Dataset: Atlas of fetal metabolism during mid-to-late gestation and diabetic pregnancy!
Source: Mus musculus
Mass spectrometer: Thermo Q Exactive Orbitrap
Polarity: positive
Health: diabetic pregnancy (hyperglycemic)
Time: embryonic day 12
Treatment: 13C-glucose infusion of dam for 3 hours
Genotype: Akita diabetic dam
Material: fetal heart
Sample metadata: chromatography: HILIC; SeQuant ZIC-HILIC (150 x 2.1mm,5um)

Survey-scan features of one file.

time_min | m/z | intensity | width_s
3.02 | 190.049 | 5.1e4 | 104
3.02 | 286.023 | 2.7e4 | 38
3.02 | 163.050 | 2.7e4 | 32
3.02 | 122.024 | 2.4e4 | 25
3.02 | 203.110 | 2.2e4 | 57
3.02 | 252.048 | 1.9e4 | 38
3.07 | 212.060 | 8.5e4 | 50
3.07 | 283.103 | 6.3e4 | 38
3.07 | 151.061 | 3.9e4 | 38
3.07 | 236.091 | 2.9e4 | 41
3.07 | 171.084 | 2.8e4 | 38
3.07 | 206.081 | 2.1e4 | 29
3.07 | 227.102 | 2.1e4 | 54
3.07 | 220.162 | 2.1e4 | 22
3.07 | 212.054 | 1.9e4 | 13
3.07 | 238.179 | 1.8e4 | 115
3.13 | 184.096 | 8.5e4 | 60
3.13 | 241.000 | 3.1e4 | 35
3.13 | 295.310 | 2.1e4 | 38
3.13 | 231.143 | 1.9e4 | 109
3.18 | 276.180 | 1.3e5 | 66
3.18 | 220.103 | 3.1e4 | 51
3.18 | 329.004 | 2.7e4 | 203
3.18 | 232.117 | 1.9e4 | 67
3.18 | 312.129 | 1.9e4 | 44
3.18 | 209.080 | 1.5e4 | 19
3.24 | 261.028 | 7.9e4 | 60
3.24 | 165.086 | 2.4e4 | 42
3.24 | 113.060 | 1.8e4 | 54
3.24 | 226.106 | 1.4e4 | 19
3.29 | 238.093 | 1.2e5 | 38
3.29 | 220.031 | 6.0e4 | 32
3.29 | 220.078 | 5.9e4 | 22
3.29 | 221.115 | 4.4e4 | 54
3.29 | 282.221 | 3.4e4 | 32
3.29 | 199.169 | 2.7e4 | 203
3.29 | 251.054 | 2.1e4 | 116
3.29 | 217.081 | 1.8e4 | 57
3.29 | 213.159 | 1.8e4 | 67
3.29 | 157.122 | 1.3e4 | 26
3.34 | 134.027 | 1.8e5 | 41
3.34 | 453.186 | 1.6e5 | 54
3.34 | 150.112 | 1.5e5 | 45
3.34 | 461.209 | 1.1e5 | 45
3.34 | 220.081 | 9.1e4 | 57
3.34 | 212.012 | 4.9e4 | 45
3.34 | 180.101 | 2.6e4 | 73
3.34 | 113.035 | 2.0e4 | 26
3.34 | 234.150 | 2.0e4 | 41
3.34 | 268.055 | 1.5e4 | 26
3.34 | 405.198 | 1.3e4 | 16
3.34 | 196.096 | 1.2e4 | 45
3.39 | 323.180 | 1.5e5 | 54
3.39 | 258.073 | 1.1e5 | 54
3.39 | 271.113 | 4.7e4 | 45
3.39 | 256.058 | 3.2e4 | 79
3.39 | 264.081 | 3.2e4 | 45
3.39 | 182.056 | 2.7e4 | 45
3.39 | 272.117 | 1.8e4 | 32
3.39 | 257.168 | 1.6e4 | 45
3.39 | 196.063 | 1.5e4 | 26
3.39 | 118.069 | 1.2e4 | 35
3.45 | 464.205 | 1.2e5 | 73
3.45 | 243.102 | 1.1e5 | 54
3.45 | 220.108 | 8.5e4 | 41
3.45 | 220.128 | 7.7e4 | 54
3.45 | 220.206 | 4.4e4 | 13
3.45 | 90.055 | 4.0e4 | 54
3.45 | 220.132 | 3.8e4 | 51
3.45 | 269.100 | 3.5e4 | 41
3.45 | 215.102 | 2.0e4 | 80
3.45 | 98.023 | 2.0e4 | 51
3.45 | 268.118 | 1.7e4 | 26
3.45 | 268.153 | 1.6e4 | 35
3.45 | 99.055 | 1.5e4 | 48
3.45 | 225.134 | 1.3e4 | 41
3.50 | 479.190 | 1.3e5 | 45
3.50 | 220.106 | 9.7e4 | 51
3.50 | 220.152 | 9.0e4 | 57
3.50 | 220.203 | 6.2e4 | 48
3.50 | 220.073 | 3.7e4 | 19
3.50 | 390.222 | 3.0e4 | 54
3.50 | 446.194 | 2.7e4 | 73
3.50 | 175.107 | 2.2e4 | 84
3.50 | 217.179 | 1.5e4 | 64
3.55 | 147.075 | 1.1e5 | 45
3.55 | 114.055 | 8.2e4 | 35
3.55 | 220.156 | 7.3e4 | 45
3.55 | 220.084 | 6.5e4 | 32
3.55 | 246.114 | 5.1e4 | 54
3.55 | 273.120 | 3.3e4 | 45
3.55 | 182.102 | 2.7e4 | 51
3.55 | 486.186 | 2.5e4 | 48
3.55 | 179.091 | 2.4e4 | 48
3.55 | 127.015 | 2.3e4 | 32
3.55 | 324.090 | 2.1e4 | 41
3.55 | 164.082 | 2.0e4 | 44
3.55 | 322.101 | 1.9e4 | 51
3.55 | 446.069 | 1.8e4 | 26
3.55 | 271.093 | 1.6e4 | 29
3.55 | 178.035 | 1.5e4 | 16
3.55 | 110.071 | 1.3e4 | 25
3.55 | 245.112 | 1.1e4 | 19
3.61 | 258.108 | 1.0e5 | 45
3.61 | 355.171 | 6.6e4 | 26
3.61 | 213.052 | 6.2e4 | 35
3.61 | 220.126 | 5.2e4 | 54
3.61 | 136.056 | 4.3e4 | 13
3.61 | 212.115 | 3.4e4 | 35
3.61 | 242.112 | 3.3e4 | 44
3.61 | 205.118 | 3.0e4 | 41
3.61 | 171.137 | 2.6e4 | 70
3.61 | 136.072 | 2.4e4 | 16
3.61 | 220.139 | 2.3e4 | 32
3.61 | 234.982 | 2.2e4 | 22
3.61 | 296.088 | 2.1e4 | 54
3.61 | 245.095 | 1.7e4 | 45
3.61 | 195.096 | 1.4e4 | 26
3.61 | 151.086 | 1.3e4 | 48
3.66 | 136.079 | 5.7e4 | 35
3.66 | 255.144 | 3.9e4 | 48
3.66 | 136.104 | 3.8e4 | 19
3.66 | 417.332 | 3.1e4 | 22
3.66 | 136.051 | 2.2e4 | 16
3.66 | 135.075 | 2.2e4 | 38
3.66 | 168.068 | 1.9e4 | 68
3.66 | 178.053 | 1.9e4 | 45
3.66 | 259.128 | 1.6e4 | 19
3.71 | 137.059 | 1.2e5 | 32
3.71 | 200.164 | 1.1e5 | 16
3.71 | 347.148 | 6.2e4 | 35
3.71 | 218.102 | 4.1e4 | 58
3.71 | 328.138 | 3.0e4 | 48
3.71 | 168.032 | 2.3e4 | 22
3.71 | 177.054 | 2.0e4 | 38
3.71 | 143.070 | 1.4e4 | 35
3.77 | 300.120 | 1.4e5 | 58
3.77 | 185.057 | 7.1e4 | 38
3.77 | 212.131 | 6.1e4 | 26
3.77 | 192.086 | 4.6e4 | 45
3.77 | 136.056 | 4.0e4 | 25
3.77 | 136.067 | 3.9e4 | 35
3.77 | 228.268 | 3.4e4 | 54
3.77 | 228.170 | 3.2e4 | 13
3.77 | 136.048 | 3.0e4 | 29
3.77 | 250.128 | 2.2e4 | 41
3.77 | 158.096 | 2.2e4 | 13
3.77 | 198.043 | 1.9e4 | 25
3.77 | 505.232 | 1.8e4 | 39
3.77 | 246.097 | 1.4e4 | 29
3.82 | 271.273 | 1.4e5 | 29
3.82 | 111.055 | 1.4e5 | 80
3.82 | 192.068 | 7.1e4 | 22
3.82 | 136.044 | 6.6e4 | 29
3.82 | 166.107 | 5.9e4 | 22
3.82 | 325.153 | 5.7e4 | 32
3.82 | 128.070 | 5.4e4 | 118
3.82 | 115.087 | 4.7e4 | 16
3.82 | 293.258 | 4.2e4 | 25
3.82 | 333.175 | 4.1e4 | 29
3.82 | 361.138 | 3.5e4 | 54
3.82 | 246.144 | 3.4e4 | 57
3.82 | 115.063 | 3.3e4 | 32
3.82 | 166.078 | 2.9e4 | 19
3.82 | 395.337 | 2.5e4 | 22
3.82 | 253.092 | 2.5e4 | 58
3.82 | 227.124 | 2.1e4 | 16
3.82 | 209.103 | 1.7e4 | 26
3.82 | 212.148 | 1.4e4 | 71
3.82 | 463.192 | 1.2e4 | 16
3.82 | 159.076 | 1.2e4 | 26
3.82 | 185.128 | 1.1e4 | 16
3.87 | 202.014 | 3.4e4 | 32
3.87 | 126.066 | 2.8e4 | 68
3.87 | 212.073 | 2.6e4 | 64
3.87 | 181.052 | 2.5e4 | 35
3.87 | 114.062 | 2.3e4 | 29
3.87 | 152.037 | 1.6e4 | 26
3.87 | 276.143 | 1.5e4 | 13
3.87 | 100.040 | 1.3e4 | 32
3.87 | 290.134 | 1.2e4 | 26
3.92 | 294.154 | 1.1e5 | 29
3.92 | 212.083 | 9.9e4 | 172
3.92 | 166.028 | 8.4e4 | 29
3.92 | 385.196 | 6.2e4 | 22
3.92 | 313.174 | 5.7e4 | 210
3.92 | 295.157 | 4.0e4 | 26
3.92 | 237.086 | 2.8e4 | 16
3.92 | 253.263 | 2.6e4 | 45
3.92 | 141.065 | 2.5e4 | 87
3.92 | 526.216 | 2.5e4 | 22
3.92 | 296.160 | 2.2e4 | 26
3.92 | 301.123 | 2.2e4 | 25
3.92 | 223.996 | 1.8e4 | 23
3.98 | 226.082 | 1.7e5 | 32
3.98 | 228.232 | 1.1e5 | 51
3.98 | 210.050 | 7.0e4 | 22
3.98 | 199.156 | 5.6e4 | 26
3.98 | 447.357 | 5.5e4 | 16
3.98 | 212.014 | 5.4e4 | 64
